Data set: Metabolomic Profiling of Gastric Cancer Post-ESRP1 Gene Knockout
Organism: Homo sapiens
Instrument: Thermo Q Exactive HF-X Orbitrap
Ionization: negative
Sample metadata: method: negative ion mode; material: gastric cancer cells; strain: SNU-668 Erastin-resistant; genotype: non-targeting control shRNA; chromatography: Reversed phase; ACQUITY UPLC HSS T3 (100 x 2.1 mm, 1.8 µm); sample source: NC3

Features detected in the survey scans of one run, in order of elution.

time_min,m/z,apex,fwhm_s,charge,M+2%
6.33,257.2120,2.3e6,3,1,-
6.33,134.8967,1.3e6,4,-,-
6.33,301.2171,6.7e5,2,-,-
6.33,134.8876,4.6e5,2,-,-
6.33,153.8317,4.5e5,26,-,-
6.33,778.5582,4.2e5,15,-,-
6.33,435.2511,3.7e5,4,-,-
6.33,375.2248,3.1e5,3,-,-
6.33,117.9276,2.5e6,9,-,-
6.33,774.5287,2.3e6,8,1,-
6.33,281.2483,1.7e6,6,1,-
6.33,295.2275,9.9e5,4,-,-
6.33,342.2643,5.6e5,2,-,-
6.33,202.8019,5.1e5,15,-,-
6.34,764.4991,3.1e6,8,1,40
6.34,195.7586,1.2e6,26,-,-
6.34,362.2367,1.1e6,3,-,-
6.34,714.5066,9.5e5,8,1,-
6.34,197.8180,7.0e5,9,-,-
6.34,283.2275,3.7e5,2,-,-
6.34,337.2051,3.3e5,5,-,-
6.35,196.8107,2.4e6,20,-,-
6.35,738.4837,1.6e6,6,-,-
6.35,571.2878,1.3e6,5,1,-
6.35,748.5123,8.7e5,6,1,-
6.35,514.3849,7.2e5,2,-,-
6.35,398.1611,5.3e5,4,-,-
6.35,407.1866,5.0e5,5,-,-
6.35,740.4834,4.9e5,7,-,-
6.36,494.2409,2.5e6,2,1,29
6.36,376.2618,2.2e6,2,1,30
6.36,521.2594,1.2e6,2,-,-
6.36,363.2092,1.2e6,2,-,-
6.36,424.1769,1.0e6,6,-,-
6.36,340.2850,9.4e5,2,-,-
6.36,483.2719,7.0e5,5,-,-
6.36,487.3664,6.4e5,3,-,-
6.36,488.0736,5.1e5,2,-,-
6.36,195.8209,5.0e5,5,-,-
6.36,688.4912,4.5e5,7,-,-
6.36,490.0705,4.0e5,2,-,-
6.36,466.2931,3.8e5,2,-,-
6.36,552.1995,3.6e5,2,-,-
6.36,776.5366,3.3e5,4,-,-
6.37,583.3354,2.0e6,4,1,-
6.37,399.1546,9.7e5,6,-,-
6.37,740.5226,7.4e5,7,-,-
6.37,403.2806,6.9e5,3,-,-
6.37,614.2753,5.9e5,5,-,-
6.37,209.0942,5.6e5,3,-,-
6.37,90.9871,4.9e5,31,-,-
6.37,567.2451,3.1e5,5,-,-
6.37,655.2627,3.0e5,4,-,-
6.37,790.5145,2.4e6,7,1,43
6.37,397.1578,2.0e6,6,-,-
6.37,406.2625,1.9e6,4,1,-
6.37,356.2800,1.5e6,2,-,-
6.37,329.1861,8.5e5,2,-,-
6.37,739.4869,6.6e5,7,-,-
6.37,520.2562,6.3e5,3,-,-
6.37,616.2723,5.0e5,4,-,-
6.37,848.4718,3.8e5,4,-,-
6.37,413.1317,3.5e5,4,-,-
6.37,455.1170,3.0e5,3,-,-
6.38,225.2218,1.7e6,3,-,-
6.38,466.0706,1.1e6,2,-,-
6.38,179.8915,3.3e5,4,-,-
6.39,367.2633,1.5e6,2,-,-
6.39,334.2230,1.4e6,3,-,-
6.39,251.2377,6.5e5,2,-,-
6.39,360.2669,5.7e5,2,-,-
6.39,414.0582,4.4e5,5,-,-
6.39,741.5261,4.1e5,3,-,-
6.39,136.9198,4.0e5,19,-,-
6.40,358.2417,2.8e6,2,-,-
6.40,333.2199,2.5e6,3,-,-
6.40,139.0060,1.8e6,39,-,-
6.40,800.5436,1.8e6,6,1,-
6.40,360.2385,1.1e6,2,-,-
6.40,384.2573,9.2e5,2,-,-
6.40,365.2457,7.9e5,2,-,-
6.40,160.9346,6.4e5,7,-,-
6.40,255.8220,6.2e5,1,-,-
6.40,257.8185,4.8e5,14,-,-
6.40,467.2937,4.0e5,2,-,-
6.40,261.1372,3.7e5,35,-,-
6.40,393.2588,3.5e5,2,-,-
6.40,100.9512,3.3e5,19,-,-
6.40,173.0811,3.1e5,8,-,-
6.41,450.2981,2.4e6,3,1,-
6.41,118.9258,9.1e5,6,-,-
6.41,391.2615,8.3e5,3,-,-
6.41,367.2431,6.6e5,2,-,-
6.41,367.2308,4.4e5,8,-,-
6.41,220.8706,3.6e5,3,-,-
6.41,242.1759,3.5e5,4,-,-
6.41,773.5328,7.8e5,14,-,-
6.41,253.2171,6.5e5,3,-,-
6.41,353.2151,6.2e5,8,-,-
6.41,160.8046,4.0e5,22,-,-
6.41,160.8798,3.8e5,25,-,-
6.41,134.0462,3.5e5,43,-,-
6.42,101.9326,2.6e6,18,-,-
6.42,138.8891,1.2e6,15,-,-
6.42,98.9380,1.1e6,15,-,-
6.42,329.2482,1.0e6,3,-,-
6.42,321.2196,7.2e5,4,-,-
6.42,365.2246,4.6e5,2,-,-
6.43,114.9330,1.6e6,18,-,-
6.43,159.0106,1.4e6,17,-,-
6.43,130.9279,1.2e6,12,-,-
6.43,279.2325,1.0e6,3,-,-
6.43,177.9486,1.0e6,6,-,-
6.43,538.2670,8.3e5,2,-,-
6.43,158.9837,6.9e5,3,-,-
6.43,253.2533,5.7e5,6,-,-
6.43,442.0707,3.7e5,6,-,-
6.43,206.7886,3.7e5,23,-,-
6.43,398.1315,3.4e5,4,-,-
6.44,158.9821,5.7e5,6,-,-
6.44,440.0735,5.0e5,4,-,-
6.44,157.9835,3.1e5,8,-,-
6.44,218.1028,3.1e5,19,-,-
6.44,146.9709,3.0e5,4,-,-
6.45,197.0216,1.1e6,51,-,-
6.45,817.5344,7.5e5,11,1,-
6.45,361.2512,6.3e5,2,-,-
6.45,604.3623,5.1e5,2,-,-
6.45,311.9743,3.0e5,11,-,-
6.45,147.0289,3.0e5,13,-,-
6.45,156.8649,3.0e6,16,-,-
6.45,325.2744,2.2e6,2,1,-
6.45,151.8732,2.0e6,11,-,-
6.45,577.3436,1.3e6,2,1,-
6.45,277.1225,3.4e5,4,-,-
6.46,700.5278,4.7e5,6,-,-
6.46,143.8642,3.4e5,25,-,-
6.46,125.8722,3.4e5,20,-,-
6.46,386.7147,3.4e5,6,-,-
6.46,211.8302,3.3e5,18,-,-
6.46,129.0547,3.2e5,12,-,-
6.47,524.2980,9.6e5,4,-,-
6.47,305.2483,3.5e5,4,-,-
6.47,183.9300,3.3e5,12,-,-
6.47,468.0863,3.2e5,3,-,-
6.47,492.1065,3.0e5,4,-,-
6.48,816.5307,1.2e6,6,-,-
6.48,272.7949,6.6e5,14,-,-
6.48,81.9771,3.6e5,22,-,-
6.48,516.6081,3.2e5,12,-,-
6.49,522.2719,5.9e5,2,-,-
6.49,423.3263,5.1e5,3,-,-
6.49,158.9681,4.7e5,4,-,-
6.49,335.2354,1.5e6,3,1,33
6.49,362.2545,6.9e5,2,-,-
6.49,826.5595,6.1e5,8,1,-
6.49,458.6500,4.3e5,14,-,-
6.50,219.8912,3.8e6,11,-,-
6.50,221.8883,3.7e6,11,-,-
6.50,489.2766,2.8e6,7,1,-
6.50,418.0708,1.6e6,2,-,-
6.50,283.1102,1.3e6,7,-,-
6.50,416.0739,1.2e6,2,-,-
6.50,374.1315,1.0e6,2,-,-
6.50,197.7965,7.5e5,6,-,-
6.50,390.2680,6.5e5,5,-,-
6.50,402.6886,6.2e5,12,-,-
6.50,833.5180,3.8e5,25,-,-
6.50,155.8287,3.3e5,22,-,-
6.50,161.8748,3.2e5,12,-,-
6.50,161.8490,3.0e5,21,-,-
6.50,131.0704,2.8e5,5,-,-
6.51,132.8668,3.0e6,18,-,-
6.51,400.1470,2.4e6,3,-,-
6.51,87.0023,2.2e6,17,-,-
6.51,176.8358,1.8e6,7,-,-
6.51,177.8440,1.7e6,6,-,-
6.51,446.0831,1.3e6,4,1,-
6.51,402.1440,9.6e5,3,-,-
6.51,136.8978,8.0e5,12,-,-
6.51,355.1578,7.7e5,3,-,-
6.51,173.8419,7.3e5,6,-,-
6.51,195.7996,5.7e5,9,-,-
6.51,86.0060,5.4e5,10,-,-
6.51,255.2327,4.9e5,5,-,-
6.51,115.9146,4.7e5,4,-,-
6.51,179.9457,4.4e5,4,-,-
6.51,170.8472,4.0e5,6,-,-
6.51,152.8711,3.9e5,11,-,-
6.51,180.8412,3.5e5,18,-,-
6.51,545.6243,3.4e5,10,-,-
6.51,425.7136,3.4e5,11,-,-
6.51,413.7338,3.0e5,3,-,-
6.52,599.3191,3.4e6,8,1,8
6.52,281.2483,3.2e6,4,1,-
6.52,381.1734,2.3e6,3,1,-
6.52,134.8963,1.8e6,8,-,-
6.52,393.2770,1.7e6,2,-,-
6.52,115.8973,1.1e6,19,-,-
6.52,115.9417,9.3e5,14,-,-
6.52,342.7331,9.2e5,15,-,-
6.52,419.1212,4.4e5,3,-,-
6.52,462.6441,3.7e5,12,-,-
6.52,165.9390,3.7e5,13,-,-
6.52,214.8795,3.4e5,13,-,-
6.52,118.9318,3.2e5,13,-,-
6.53,223.8854,1.1e6,11,-,-
6.53,195.8623,9.7e5,25,-,-
6.53,199.8578,5.9e5,16,-,-
6.53,118.8988,4.4e5,19,-,-
6.53,503.6401,3.8e5,11,-,-
6.53,303.0941,3.2e5,25,-,-
6.53,88.0393,2.9e5,5,-,-
6.53,117.9353,2.0e6,17,-,-
6.53,328.7562,8.0e5,15,-,-
6.53,212.8388,8.0e5,15,-,-
6.53,199.7508,6.5e5,28,-,-
6.53,97.9302,5.5e5,15,-,-
6.53,778.5149,4.2e5,7,-,-
6.53,294.8033,3.6e5,13,-,-
6.54,197.8602,1.2e6,4,-,-
6.54,184.9265,9.9e5,14,-,-
6.54,355.7751,6.2e5,9,-,-
6.54,146.9580,5.2e5,9,-,-
6.54,324.7621,5.1e5,16,-,-
6.54,169.8333,4.9e5,13,-,-
6.54,92.9439,4.8e5,25,-,-
6.54,180.8989,4.1e5,12,-,-
6.54,478.6184,3.4e5,9,-,-
6.54,466.3300,3.4e5,3,-,-
6.54,170.8629,2.8e5,4,-,-
6.55,270.7978,1.9e6,15,-,-
6.55,169.8626,1.6e6,9,-,-
6.55,300.7485,1.0e6,14,-,-
6.55,353.7782,8.7e5,10,-,-
6.55,197.8181,7.4e5,20,-,-
6.55,427.7101,6.2e5,7,-,-
6.55,852.5746,5.8e5,5,-,-
6.55,319.8164,5.5e5,11,-,-
6.55,119.9212,4.8e5,31,-,-
6.55,346.7273,4.7e5,14,-,-
6.55,752.4989,4.1e5,4,-,-
6.55,788.5431,3.2e5,7,-,-
6.55,356.7099,3.1e5,6,-,-
6.55,859.5336,3.1e5,9,-,-
6.55,398.7677,2.8e5,7,-,-
6.56,211.9460,9.8e5,12,-,-
6.56,842.5465,7.3e5,4,1,83
6.56,358.7071,6.9e5,11,-,-
6.56,429.7072,5.7e5,12,-,-
6.56,119.9712,5.1e5,47,-,-
6.56,145.0496,4.6e5,12,-,-
6.56,443.6841,4.1e5,12,-,-
6.56,170.8701,4.1e5,15,-,-
6.56,779.5178,4.1e5,3,-,-
6.56,411.7365,3.9e5,11,-,-
6.56,805.5275,3.9e5,9,-,-
6.56,474.6239,3.8e5,15,-,-
6.56,444.6727,3.2e5,3,-,-
6.57,195.7582,9.7e5,14,-,-
6.57,353.3058,8.4e5,2,-,-
6.57,327.2899,6.7e5,2,-,-
6.57,427.3203,6.4e5,2,-,-
6.57,460.6472,5.4e5,11,-,-
6.57,192.9582,4.6e5,7,-,-
6.57,199.8149,4.2e5,3,-,-
6.57,568.3607,3.7e5,4,-,-
6.57,404.6857,3.5e5,16,-,-
6.57,365.8313,3.4e5,6,-,-
6.57,412.7448,3.1e5,6,-,-
6.57,431.7042,2.9e5,7,-,-
6.57,657.2775,2.9e5,5,-,-
6.57,171.8598,1.2e6,7,-,-
6.57,183.8338,1.2e6,5,-,-
6.57,340.7358,5.4e5,12,-,-
6.57,501.6426,4.0e5,10,-,-
6.57,363.8342,3.7e5,8,-,-
6.57,386.7148,3.7e5,6,-,-
6.57,347.8603,3.0e5,7,-,-
6.57,441.6869,3.0e5,6,-,-
6.58,266.8037,2.0e6,14,-,-
6.58,369.7519,9.2e5,10,-,-
6.58,326.7592,8.7e5,14,-,-
6.58,224.8188,8.4e5,13,-,-
6.58,321.8134,6.7e5,7,-,-
6.58,508.3397,6.3e5,2,-,-
6.58,200.8582,5.3e5,7,-,-
6.58,384.7175,4.0e5,14,-,-
6.58,142.9280,3.2e5,6,-,-
6.58,217.8651,3.0e5,11,-,-
6.58,217.9009,2.9e5,6,-,-
6.59,104.9528,3.6e6,38,-,-
6.59,558.3320,6.8e5,3,-,-
6.59,400.6914,5.9e5,9,-,-
6.59,207.0504,5.0e5,5,-,-
6.59,330.7533,4.2e5,13,-,-
6.59,487.6656,4.2e5,9,-,-
6.59,445.6812,4.1e5,14,-,-
6.59,407.2563,3.2e5,5,-,-
6.59,173.9253,2.8e5,4,-,-
6.60,282.7776,1.4e6,14,-,-
6.60,231.9430,5.5e5,11,-,-
6.60,485.6687,4.5e5,9,-,-
6.60,454.7292,4.2e5,10,-,-
6.60,534.5795,3.6e5,10,-,-
6.60,378.7997,3.3e5,9,-,-
6.60,519.6133,3.0e5,5,-,-
6.61,505.6369,2.9e5,11,-,-
6.61,269.8090,3.0e5,6,-,-
6.61,119.9065,3.0e5,3,-,-
6.62,92.9108,4.6e5,31,-,-
6.62,146.9595,4.0e5,5,-,-
6.63,195.7994,3.9e5,8,-,-
6.63,479.2233,3.3e5,2,-,-
6.64,737.5360,3.2e6,7,1,40
6.64,473.2816,1.9e6,10,1,-
6.64,687.5435,1.4e6,6,1,-
6.64,401.2398,1.3e6,13,-,-
6.64,444.1050,1.2e6,2,-,-
6.64,446.1017,1.1e6,2,-,-
6.64,402.1627,7.1e5,2,-,-
6.64,744.5522,4.9e5,4,-,-
6.64,852.4888,4.6e5,7,-,-
6.64,860.5183,3.8e5,5,-,-
6.64,797.4917,3.6e5,6,-,-
6.64,131.0703,3.0e5,7,-,-
6.65,374.2209,2.5e6,10,1,36
6.65,802.5593,2.0e6,6,1,16
6.65,747.5647,1.6e6,7,1,-
6.65,794.5311,1.5e6,11,-,-
6.65,795.4943,3.8e5,3,-,-
6.65,796.5377,2.8e5,5,-,-
6.65,742.5378,8.6e5,9,1,-
6.65,165.0185,7.2e5,32,-,-
6.65,850.4878,5.2e5,14,-,-
6.65,822.5121,3.4e5,6,-,-
6.66,764.5547,1.2e6,7,1,-
6.66,158.9778,6.1e5,2,-,-
6.66,489.3017,5.4e5,8,-,-
6.66,740.5365,4.5e5,7,-,-
6.66,402.2430,3.2e5,11,-,-
6.66,142.0499,3.0e5,7,-,-
6.67,795.5331,5.7e5,6,-,-
6.69,793.5339,2.3e6,9,-,-
6.69,192.0659,5.7e5,6,-,-
6.69,851.4913,4.8e5,8,-,-
6.69,877.5068,4.5e5,7,1,58
6.69,766.5149,2.6e6,9,1,41
6.69,819.5495,2.0e6,12,1,-
6.69,488.3079,5.0e5,7,-,-
6.69,824.4728,3.2e5,8,-,-
6.70,828.5750,7.8e5,9,-,-
6.71,129.0183,3.3e5,38,-,-
6.72,487.3047,1.7e6,8,-,-
6.72,514.3234,1.5e6,9,1,-
6.72,776.5437,1.3e6,8,1,-
6.72,190.0536,5.8e5,5,-,-
6.72,202.1078,4.9e5,3,-,-
6.72,611.3103,4.7e5,9,-,-
6.72,135.9015,2.8e5,3,-,-
6.72,179.8397,3.6e6,34,-,-
6.72,182.9878,5.3e5,21,-,-
6.72,161.0446,5.1e5,10,-,-
6.72,233.1542,3.8e5,34,-,-
6.72,236.0923,3.1e5,3,-,-
6.73,104.9527,3.6e6,3,-,-
6.73,818.5463,1.5e6,10,-,-
6.73,498.2267,4.4e5,9,-,-
6.73,829.5777,4.0e5,11,-,-
6.73,740.4988,3.9e5,10,-,-
6.73,171.0655,3.1e5,13,-,-
6.73,768.5533,3.0e5,8,-,-
6.74,845.5651,6.1e5,10,1,-
6.74,199.0186,4.3e5,38,-,-
6.75,158.9678,5.4e5,7,-,-
6.75,769.5160,4.7e5,9,-,-
6.75,165.9782,4.5e5,12,-,-
6.75,115.9142,3.7e5,6,-,-
6.75,303.1446,3.6e5,9,-,-
6.75,311.9744,3.5e5,9,-,-
6.76,221.0814,2.7e6,11,1,-
6.76,716.5223,6.3e5,10,-,-
6.76,447.2811,3.2e5,13,-,-
6.76,876.5031,3.1e5,10,-,-
6.77,126.0298,6.2e5,37,-,-
6.77,116.9042,3.4e5,46,-,-
6.78,132.8668,3.1e6,40,-,-
6.78,87.0023,1.5e6,36,-,-
6.78,411.3048,2.9e5,11,-,-
6.78,741.5027,2.9e5,2,-,-
6.79,173.9253,3.8e5,14,-,-
6.79,125.0000,3.3e5,5,-,-
6.80,135.9199,3.3e6,15,-,-
6.80,195.7615,5.5e5,6,-,-
6.81,115.9148,4.2e5,7,-,-
6.82,159.0124,1.3e6,36,-,-
6.82,199.8149,3.6e5,4,-,-
6.83,465.3031,6.7e5,11,1,-
6.83,119.0339,3.3e5,21,-,-
6.83,218.9648,3.1e5,19,-,-
